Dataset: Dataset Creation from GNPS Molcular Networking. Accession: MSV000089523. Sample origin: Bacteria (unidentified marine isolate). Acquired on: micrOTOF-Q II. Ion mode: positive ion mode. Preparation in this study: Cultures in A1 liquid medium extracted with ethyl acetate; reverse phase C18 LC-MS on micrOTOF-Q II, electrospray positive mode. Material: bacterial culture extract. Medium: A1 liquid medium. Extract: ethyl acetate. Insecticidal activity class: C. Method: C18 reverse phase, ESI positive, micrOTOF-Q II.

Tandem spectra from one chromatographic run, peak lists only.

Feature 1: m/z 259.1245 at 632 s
259.1219 (100), 154.0643 (13), 91.0506 (5), 155.0627 (4), 115.0564 (4), 128.0483 (3), 130.0611 (2), 181.0749 (2), 127.0505 (2), 153.0566 (2), 257.1126 (1), 145.0644 (1), 142.0556 (1), 256.0873 (1), 255.0941 (1), 104.0515 (1), 103.0548 (1), 117.0499 (1), 129.0528 (1), 116.0570 (1), 106.0564 (1), 89.0310 (1), 92.0477 (1), 146.0697 (1), 105.0699 (1), 132.0533 (1), 109.0709 (1), 120.0746 (1), 179.0605 (1), 98.0542 (1)

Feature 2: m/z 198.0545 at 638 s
115.0488 (100), 116.0604 (74), 100.0560 (32), 106.0365 (32), 98.0390 (29), 109.0998 (29), 138.0840 (28), 155.0659 (28), 112.0799 (27), 99.0342 (27), 140.0492 (26), 105.0308 (25), 106.9882 (24), 117.0514 (24), 118.0598 (21), 126.0406 (17), 89.0811 (13), 101.0005 (11), 89.9686 (11), 96.0396 (4)

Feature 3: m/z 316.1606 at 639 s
298.1513 (100), 130.0669 (54), 270.1531 (34), 299.1530 (19), 132.0446 (13), 118.0630 (11), 300.1267 (10), 120.0495 (10), 296.1345 (10), 271.1455 (9), 106.0581 (9), 314.1454 (8), 290.1736 (8), 107.0565 (7), 297.1291 (6), 270.0202 (6), 272.1580 (6), 105.0789 (6), 285.0941 (6), 92.0457 (5), 288.1534 (5), 91.0452 (5), 121.0387 (4), 269.1693 (4), 103.0631 (4), 117.0642 (4), 278.0900 (4), 301.1600 (4), 158.0681 (4), 287.2669 (4), 100.0722 (4), 125.0916 (4), 219.0191 (4), 292.0862 (4), 104.0538 (3), 109.0306 (3)

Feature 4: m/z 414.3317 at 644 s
414.3338 (100), 396.3229 (17), 412.3177 (8), 397.3233 (6), 98.0922 (3), 380.2943 (2), 398.3195 (1), 130.0624 (1), 412.1548 (1), 107.0784 (1), 95.0728 (1), 124.1115 (1), 394.3184 (1), 131.0792 (1), 133.0964 (1), 366.2806 (1), 109.0943 (1), 368.2874 (1), 329.1199 (1), 91.0452 (1)

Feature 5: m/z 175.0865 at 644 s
104.0477 (100), 130.0589 (74), 94.0582 (71), 105.0495 (54), 102.0413 (52), 132.0632 (52), 122.0611 (48), 118.0591 (38), 157.0779 (37), 145.0720 (36), 103.0532 (34), 106.0516 (32), 134.0564 (31), 144.0708 (27), 129.0406 (26), 117.0886 (24), 89.0367 (23), 121.0438 (22), 128.0615 (22), 116.0407 (21), 134.1016 (21), 131.0605 (20), 135.0589 (19), 153.0015 (18), 93.0417 (18), 115.0684 (16), 92.0390 (15), 90.0354 (13), 120.0741 (12), 147.9926 (11), 107.0847 (11), 95.0664 (10), 106.1471 (10), 154.8928 (9), 103.1326 (7), 116.9438 (6)

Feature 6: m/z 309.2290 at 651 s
293.1565 (100), 103.0444 (89), 117.0813 (80), 291.1242 (77), 307.1789 (69), 294.0962 (66), 292.1248 (64), 101.0334 (59), 146.0361 (53), 251.0760 (53), 267.0986 (50), 284.1257 (50), 100.0700 (48), 105.0428 (47), 268.0825 (46), 282.1357 (45), 125.0194 (44), 147.0827 (44), 91.0442 (43), 128.0210 (43), 132.0358 (43), 266.1666 (39), 277.0933 (38), 287.1071 (38), 276.0923 (37), 290.1125 (37), 265.1792 (34), 286.1567 (34), 296.1194 (34), 285.1189 (33), 93.0471 (32), 275.1998 (32), 249.0753 (31), 301.1446 (31), 273.1473 (29), 278.1387 (29)

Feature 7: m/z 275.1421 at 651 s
275.1454 (100), 107.0537 (56), 106.0614 (45), 91.0498 (35), 273.1381 (33), 255.1107 (20), 260.1171 (15), 117.0478 (14), 257.1141 (14), 105.0600 (14), 114.0668 (13), 103.0562 (13), 268.0984 (13), 97.0282 (12), 134.0605 (12), 258.0885 (11), 131.0943 (11), 248.0893 (11), 95.0765 (11), 130.0544 (11), 115.0453 (10), 136.0616 (10), 140.0393 (10), 228.0953 (10), 98.0437 (9), 271.0099 (9), 99.0535 (9), 258.1603 (9), 270.0930 (9), 122.0033 (8), 118.0872 (8), 135.0852 (8), 112.0742 (7), 247.1494 (7), 132.0355 (6), 144.0388 (6)

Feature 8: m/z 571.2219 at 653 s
288.1099 (100), 289.1141 (28), 130.0617 (27), 300.1643 (22), 284.1166 (13), 571.2290 (12), 285.1190 (10), 271.0957 (7), 298.1281 (4), 297.1143 (4), 131.0695 (4), 299.0924 (4), 403.1273 (4), 143.0704 (3), 287.1097 (3), 569.2758 (3)

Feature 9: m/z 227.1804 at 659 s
114.0888 (100), 154.1600 (32), 98.0918 (21), 107.0572 (12), 108.0786 (12), 86.0940 (11), 109.0771 (8), 113.0391 (7), 115.0877 (6), 126.0842 (6), 91.0491 (5), 118.0558 (5), 97.0775 (5), 199.1744 (4), 112.0920 (4), 94.0628 (3), 155.1589 (3), 182.1645 (3)

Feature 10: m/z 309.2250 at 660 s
307.1312 (100), 290.1412 (80), 291.1521 (71), 130.0601 (70), 103.0526 (57), 262.0775 (55), 265.1279 (54), 282.1198 (52), 158.0651 (48), 276.1062 (38), 119.0636 (37), 283.0823 (34), 171.0889 (32), 107.1018 (30), 104.0523 (30), 260.1089 (30), 115.0309 (29), 136.0496 (29), 289.1424 (27), 285.8428 (27), 112.0549 (26), 257.1039 (26), 268.1309 (26), 278.1144 (26), 117.1162 (25), 118.0929 (25), 292.1774 (25), 218.0890 (25), 264.1708 (25), 160.0692 (24), 280.1330 (24), 149.0703 (23), 90.0405 (23), 129.0658 (23), 136.1507 (23), 287.0942 (23)

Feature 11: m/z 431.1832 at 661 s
285.1237 (100), 431.1808 (38), 270.1003 (26), 286.1280 (25), 284.1154 (12), 429.3082 (11), 156.0775 (9), 271.1009 (7), 269.0984 (5), 429.1751 (5), 98.0944 (4)

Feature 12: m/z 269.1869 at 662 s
269.1838 (100), 121.0738 (20), 253.0982 (19), 122.0781 (18), 94.0617 (11), 106.0613 (9), 108.0744 (9), 107.0588 (8), 251.1637 (7), 95.0705 (6), 123.0928 (5), 116.0527 (5), 252.1858 (4), 103.0518 (4), 250.0785 (4), 147.1252 (4), 104.0530 (4), 118.0547 (3), 144.0348 (3), 206.0758 (3), 267.0930 (3), 99.0284 (3), 109.0760 (3), 120.0680 (3), 135.0867 (3), 105.0630 (3), 132.0414 (3), 168.0646 (3), 91.0450 (3), 119.0556 (3), 134.0647 (3), 252.0559 (3), 97.0568 (2), 150.0582 (2), 114.1018 (2), 102.0394 (2)

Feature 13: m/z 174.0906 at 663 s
96.0374 (100), 104.0472 (38), 91.0524 (33), 118.0543 (31), 103.0514 (22), 131.0746 (16), 154.0741 (16), 146.0895 (15), 117.0514 (14), 109.0968 (14), 116.0501 (13), 143.0681 (13), 92.0520 (13), 106.0661 (13), 90.0397 (12), 129.0747 (12), 115.0578 (12), 128.0598 (12), 102.0398 (11), 174.0930 (10), 155.0576 (9), 112.0177 (4)

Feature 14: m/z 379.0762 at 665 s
379.0800 (100), 363.1366 (19), 332.0834 (16), 377.1840 (15), 271.0781 (13), 334.0953 (9), 130.0573 (8), 267.1221 (7), 276.0971 (6), 333.0887 (6), 305.1127 (6), 91.0493 (6), 345.1180 (6), 169.0777 (6), 261.1272 (5), 299.1057 (5), 360.1525 (5), 105.0718 (5), 325.1407 (5), 361.0894 (5), 308.1271 (4), 319.0920 (4), 284.1206 (4), 340.1224 (4), 133.0986 (4), 301.0965 (4), 343.0178 (4), 258.1162 (4), 289.1169 (4), 293.0322 (4), 364.1593 (4), 363.3071 (4), 106.0126 (4), 143.1018 (4), 280.1078 (4), 296.0738 (4)

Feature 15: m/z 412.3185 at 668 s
412.3189 (100), 98.0924 (13), 133.1020 (1), 396.2916 (1), 126.1260 (1), 397.2919 (1), 380.2846 (1), 99.0954 (1), 410.2960 (1), 105.0683 (1), 114.0878 (1)

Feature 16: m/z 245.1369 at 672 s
107.0564 (100), 121.0698 (77), 108.0671 (48), 115.0517 (30), 93.0413 (25), 105.0678 (24), 103.0585 (23), 106.0703 (23), 130.0638 (22), 120.0633 (18), 119.0572 (18), 122.0821 (17), 111.0371 (16), 147.1007 (15), 97.0724 (15), 129.0550 (12), 124.0531 (12), 109.0721 (11), 158.0883 (11), 185.0908 (10), 137.0615 (10), 140.0586 (10), 91.0421 (9), 109.0265 (9), 154.1451 (9), 117.0840 (8), 155.0708 (8), 131.0454 (8), 102.0447 (7), 104.0430 (7), 96.0366 (7), 100.0703 (7), 159.1030 (7), 173.1057 (7), 114.9955 (7), 116.0617 (7)

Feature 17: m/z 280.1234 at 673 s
121.0487 (100), 148.0601 (68), 262.1096 (43), 123.0641 (28), 280.1213 (24), 196.0695 (16), 122.0555 (16), 106.0392 (9), 164.0154 (8), 263.1112 (7), 149.0633 (7), 139.0202 (5), 264.1078 (3), 133.0535 (3), 124.0653 (3)

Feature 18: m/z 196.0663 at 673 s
121.0729 (100), 107.0669 (81), 134.0821 (79), 122.0806 (68), 110.9377 (64), 95.0578 (62), 135.0959 (57), 106.0520 (45), 108.0901 (43), 93.0591 (33), 110.0670 (32), 124.9952 (31), 96.0386 (30), 94.0583 (29), 115.0621 (29), 149.1099 (23), 97.0115 (22), 148.0731 (22), 181.0329 (22), 124.0401 (20), 120.0665 (20), 137.0681 (20), 152.0056 (19), 135.0119 (19), 108.0005 (18), 123.0174 (17), 138.0049 (17), 102.0358 (16), 103.0646 (16), 153.1459 (16), 139.0548 (15), 104.0571 (15), 136.0745 (15), 137.0206 (14), 196.0641 (14), 106.9561 (12)

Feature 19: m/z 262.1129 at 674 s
103.0504 (100), 120.0778 (58), 91.0485 (17), 105.0713 (15), 121.0715 (13), 104.0508 (8), 141.0669 (6), 107.0508 (6), 148.0687 (6), 106.0403 (5), 115.0516 (5), 143.0764 (4), 113.0359 (4), 133.0732 (3), 98.0499 (3), 129.9766 (3), 112.0152 (3)

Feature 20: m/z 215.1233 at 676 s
107.0503 (100), 109.0736 (43), 108.0652 (33), 115.0535 (4), 103.0466 (3), 121.0742 (3), 110.0772 (3)

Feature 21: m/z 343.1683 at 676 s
325.1164 (100), 341.1534 (56), 286.0822 (54), 130.0578 (51), 316.1534 (50), 137.0668 (46), 323.1954 (37), 328.1358 (34), 279.0606 (32), 270.0797 (31), 283.1324 (30), 310.1156 (30), 308.1004 (28), 298.1557 (27), 278.0816 (25), 326.1423 (25), 107.0760 (24), 329.1595 (24), 89.0323 (24), 322.0994 (24), 324.1786 (24), 105.9265 (23), 128.0413 (23), 270.1581 (23), 302.2064 (23), 314.1131 (23), 132.0733 (23), 274.1587 (23), 287.1955 (23), 282.0842 (22), 98.1066 (22), 90.0072 (21), 91.0461 (21), 126.1235 (21), 131.0461 (21), 144.0005 (21)

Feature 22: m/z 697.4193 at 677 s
697.4169 (100), 414.3367 (7), 383.1587 (7), 327.9464 (3), 273.1011 (2), 379.1359 (2), 397.1204 (2), 412.3167 (2), 312.1213 (2), 480.1548 (2), 415.3304 (2), 305.9741 (2), 535.3724 (2), 296.1025 (2), 695.1854 (2), 423.0740 (2), 399.1146 (2), 282.1248 (1), 437.1831 (1), 392.2073 (1), 350.1238 (1), 695.3406 (1), 352.1177 (1), 357.1160 (1), 395.2092 (1), 411.1660 (1), 295.1090 (1), 328.0790 (1), 338.1142 (1), 339.1879 (1), 346.1130 (1), 372.1175 (1), 389.1738 (1), 404.1860 (1), 451.2050 (1), 456.1439 (1)

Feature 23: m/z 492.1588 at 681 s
492.1529 (100), 425.1154 (30), 409.0824 (26), 407.0984 (26), 311.0773 (15), 408.1082 (14), 283.0898 (12), 490.1748 (8), 284.1083 (7), 295.0803 (7), 426.1047 (7), 95.0063 (6), 282.0714 (6), 312.0759 (6), 474.1602 (6), 274.0689 (5), 103.0489 (5), 257.0806 (5), 328.1200 (5), 272.0839 (5), 317.0669 (4), 339.0784 (4), 360.0590 (4), 309.1032 (4), 477.2162 (4), 121.0611 (4), 310.0676 (4), 297.0924 (4), 303.1403 (4), 474.3235 (4), 489.2242 (4), 94.0576 (4), 279.0881 (4), 333.1137 (4), 285.1065 (4), 298.1235 (4)

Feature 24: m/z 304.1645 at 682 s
290.9449 (100), 113.1063 (93), 272.9457 (52), 141.0951 (47), 287.9618 (44), 120.0511 (41), 118.0594 (34), 130.0638 (27), 94.0632 (23), 96.0774 (20), 258.9221 (15), 132.0434 (15), 261.1473 (14), 91.0474 (13), 302.1405 (13), 257.9247 (12), 146.0578 (11), 272.0740 (11), 287.0836 (11), 123.0877 (10), 285.1005 (10), 113.0294 (9), 284.1386 (9), 284.2654 (9), 291.9453 (8), 278.1714 (8), 211.1103 (8), 273.1381 (8), 246.0450 (7), 158.0626 (7), 268.0836 (7), 111.0722 (7), 117.0513 (7), 114.1068 (7), 147.0960 (7), 119.0475 (6)

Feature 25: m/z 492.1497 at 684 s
407.1096 (100), 425.1114 (79), 426.1069 (52), 490.1823 (48), 409.0735 (46), 363.1519 (37), 284.0905 (36), 293.1074 (34), 275.1030 (32), 311.0735 (32), 307.1191 (29), 105.0644 (29), 295.0744 (28), 324.1132 (28), 91.0493 (26), 283.0728 (25), 285.1237 (25), 107.0611 (25), 410.0932 (24), 475.1449 (23), 267.0935 (23), 298.1132 (23), 277.0077 (22), 278.1156 (22), 315.1149 (22), 347.0963 (22), 279.0968 (22), 291.1001 (22), 292.0829 (22), 313.1143 (21), 474.1617 (21), 130.0662 (20), 273.0861 (20), 296.1240 (20), 336.1769 (20), 339.0761 (20)

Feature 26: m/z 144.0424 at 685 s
112.0199 (100), 113.0506 (66), 99.0058 (22), 109.9799 (8)

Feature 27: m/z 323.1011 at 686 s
144.0417 (100), 117.0522 (78), 116.0462 (69), 130.0609 (48), 118.0654 (33), 132.0424 (20), 115.0626 (17), 305.0995 (14), 89.0310 (13), 148.0428 (11), 103.0558 (10), 303.0849 (9), 289.2011 (9), 321.1864 (8), 145.0479 (8), 276.1032 (8), 92.0443 (8), 278.1105 (8), 104.0435 (8), 91.0415 (7), 265.0956 (7), 147.0848 (7), 304.1276 (7), 306.1122 (7), 120.0411 (7), 94.0578 (6), 307.1122 (6), 263.1131 (5), 150.0489 (5), 119.0656 (5), 158.0527 (5), 288.1542 (5), 283.0976 (5), 276.2052 (4), 110.0694 (4), 134.0549 (4)

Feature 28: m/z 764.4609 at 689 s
764.4527 (100), 423.1330 (10), 414.3281 (10), 344.1548 (8), 419.1553 (7), 560.3998 (6), 412.3167 (5), 415.3252 (5), 424.1210 (4), 561.4211 (4), 762.4532 (3), 296.1321 (3), 356.0893 (3), 369.0432 (3), 373.1430 (3), 420.2212 (3), 347.1082 (3), 421.1689 (3), 379.1815 (3), 283.1097 (2), 762.2880 (2), 278.0926 (2), 404.1299 (2), 418.2088 (2), 504.1203 (2), 392.1263 (2), 389.1750 (2), 505.0598 (2), 391.1991 (2), 505.3409 (2), 398.1764 (2), 422.0947 (2), 440.1440 (2), 390.1355 (2), 416.3254 (2), 332.1015 (2)

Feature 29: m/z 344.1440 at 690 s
117.0321 (100), 177.0523 (20), 145.0264 (19), 119.0445 (17), 91.0488 (14), 149.0577 (12), 134.0352 (10), 89.0351 (8), 118.0378 (7), 135.0402 (5), 103.0530 (4), 95.0447 (4), 108.0524 (4), 106.0407 (3), 136.0478 (3)

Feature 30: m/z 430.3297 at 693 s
430.3280 (100), 98.0920 (6), 130.0613 (6), 248.1085 (2), 428.3245 (2), 302.2467 (1), 384.3220 (1), 412.3244 (1), 260.2013 (1), 428.1463 (1), 283.1225 (1), 413.3171 (1), 115.0596 (1)

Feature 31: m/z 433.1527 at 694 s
433.1524 (100), 130.0616 (16), 431.3310 (16), 248.1075 (5), 430.3314 (4), 154.0649 (2), 283.1209 (2), 131.0662 (2), 98.0943 (1), 276.1070 (1), 143.0732 (1), 158.0609 (1), 115.0546 (1), 159.0616 (1), 284.1292 (1), 249.1134 (1), 281.0977 (1), 431.1852 (1), 155.0688 (1), 413.3228 (1)

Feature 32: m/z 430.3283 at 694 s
430.3282 (100), 98.0920 (6), 130.0629 (5), 248.1073 (2), 428.3093 (2), 302.2428 (2), 412.3197 (1), 283.1202 (1), 154.0609 (1), 288.2322 (1), 103.0526 (1), 285.1218 (1), 413.3188 (1), 143.0824 (1), 99.0957 (1)

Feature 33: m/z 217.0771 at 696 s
130.0638 (100), 103.0503 (66), 102.0451 (28), 158.0600 (28), 129.0567 (16), 133.0241 (14), 105.0307 (11), 131.0726 (9), 91.0494 (9), 128.0619 (9), 115.0556 (8), 116.0518 (7), 126.0416 (7), 155.0698 (6), 142.0556 (6), 154.0689 (6), 104.0542 (5), 117.0620 (5), 118.0603 (4), 143.0688 (4), 107.0491 (3), 140.0687 (3)

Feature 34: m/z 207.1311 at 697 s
105.0671 (100), 103.0509 (53), 91.0438 (50), 117.0460 (45), 135.0836 (41), 93.0495 (40), 108.0715 (35), 94.0321 (34), 104.0596 (34), 106.0702 (34), 113.0248 (33), 137.0983 (33), 144.0747 (33), 146.0899 (33), 129.0600 (30), 109.0770 (29), 107.0654 (27), 130.0723 (26), 92.1097 (22), 131.0650 (22), 176.0450 (22), 114.0497 (18), 133.0652 (18), 116.0442 (18), 116.9878 (14), 125.9045 (14), 118.9589 (13), 109.0156 (12), 116.0957 (12), 127.0656 (12), 117.1534 (11), 100.8848 (8), 107.9583 (6)

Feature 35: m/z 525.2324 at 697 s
525.2317 (100), 523.2099 (6), 120.0754 (3), 283.1586 (3), 269.1400 (3), 321.0735 (3), 264.1237 (3), 265.1386 (3), 509.1541 (3), 400.1404 (3), 326.1230 (2), 300.1427 (2), 506.1832 (2), 284.1245 (2), 497.1729 (2), 122.0700 (2), 275.0861 (2), 325.1222 (2), 393.1708 (2), 103.0491 (2), 263.0785 (2), 403.0685 (2), 340.1404 (2), 378.1230 (2), 337.0995 (2), 508.2144 (2), 281.1161 (2), 395.1555 (2), 375.1669 (2), 522.3459 (2), 338.0943 (2), 354.1168 (2), 290.1327 (2), 273.1210 (2), 261.1759 (2), 334.1038 (2)

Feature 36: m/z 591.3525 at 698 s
591.3491 (100), 573.3475 (13), 589.3378 (9), 274.0776 (7), 351.1573 (7), 312.1190 (7), 352.1241 (6), 311.1756 (6), 335.1294 (5), 428.2670 (5), 333.1485 (5), 488.2501 (5), 308.1352 (5), 283.1054 (5), 354.1201 (4), 270.1102 (4), 346.1537 (4), 288.1447 (4), 440.1553 (4), 287.1243 (4), 301.1098 (4), 309.1561 (4), 414.1137 (4), 464.1792 (4), 398.3422 (4), 528.2842 (4), 265.1331 (4), 389.1733 (4), 575.1784 (4), 300.1081 (4), 355.1156 (4), 561.2382 (4), 354.0082 (4), 546.2994 (4), 560.2183 (4), 273.0914 (4)

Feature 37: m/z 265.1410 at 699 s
265.1412 (100), 103.0474 (94), 96.0883 (31), 111.0410 (27), 97.0256 (24), 122.0655 (23), 128.0534 (23), 118.0620 (23), 109.0966 (22), 98.0549 (22), 120.0460 (22), 144.0801 (21), 263.1996 (21), 252.1014 (19), 97.0945 (19), 126.0727 (18), 121.0724 (17), 209.1602 (17), 110.0538 (17), 105.0665 (16), 116.0446 (16), 115.0409 (15), 119.0750 (15), 94.0633 (14), 132.0431 (14), 104.0604 (13), 250.0976 (12), 131.0424 (12), 104.9558 (11), 130.9090 (6), 95.0388 (6), 244.9175 (6), 132.9650 (4)

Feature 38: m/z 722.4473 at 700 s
722.4427 (100), 720.4501 (10), 389.1400 (5), 704.4409 (3), 439.1830 (3), 412.3127 (3), 440.1868 (2), 313.1324 (1), 150.1281 (1), 441.1833 (1), 414.3257 (1), 285.1225 (1), 691.4305 (1), 719.2648 (1), 403.1501 (1), 390.1545 (1), 690.4017 (1), 434.1491 (1), 351.2103 (1), 442.2875 (1), 334.1464 (1), 705.4222 (1), 497.1499 (1), 382.1725 (1), 108.0474 (1), 355.0443 (1), 114.0860 (1), 433.1533 (1), 442.1676 (1), 342.0852 (1), 395.2114 (1), 489.1351 (1), 314.0795 (1), 404.1448 (1), 464.2260 (1), 344.1888 (1)

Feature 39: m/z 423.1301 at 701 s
423.1329 (100), 130.0633 (14), 286.0970 (7), 273.0961 (6), 95.0070 (3), 421.2014 (3), 103.0601 (3), 158.0539 (3), 404.1921 (3), 352.2439 (2), 405.1595 (2), 271.0797 (2), 372.2851 (2), 131.0610 (2), 312.1749 (2), 361.1524 (2), 376.1311 (2), 255.0930 (2), 377.1423 (2), 268.1133 (2), 358.9944 (2), 367.2361 (2), 406.2478 (1), 378.0914 (1), 296.1238 (1), 108.0399 (1), 128.0539 (1), 261.1125 (1), 337.0539 (1), 277.0825 (1), 252.1079 (1), 294.0937 (1), 287.1103 (1), 267.1605 (1), 115.0516 (1), 289.0998 (1)

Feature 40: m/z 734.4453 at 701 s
734.4373 (100), 412.3185 (8), 389.1101 (6), 414.3248 (4), 439.1812 (4), 732.3180 (3), 423.1187 (2), 433.1480 (2), 541.3419 (2), 344.1479 (2), 410.3025 (2), 414.1421 (2), 264.0826 (2), 401.1886 (2), 588.3650 (2), 366.1671 (2), 424.1298 (2), 451.2132 (2), 415.3453 (2), 446.2074 (1), 342.1992 (1), 438.1340 (1), 442.2926 (1), 394.0947 (1), 413.3273 (1), 319.1036 (1), 396.3239 (1), 398.1672 (1), 450.2448 (1), 121.0630 (1), 417.1506 (1), 281.0925 (1), 452.1690 (1), 350.1337 (1), 256.0907 (1), 440.1484 (1)
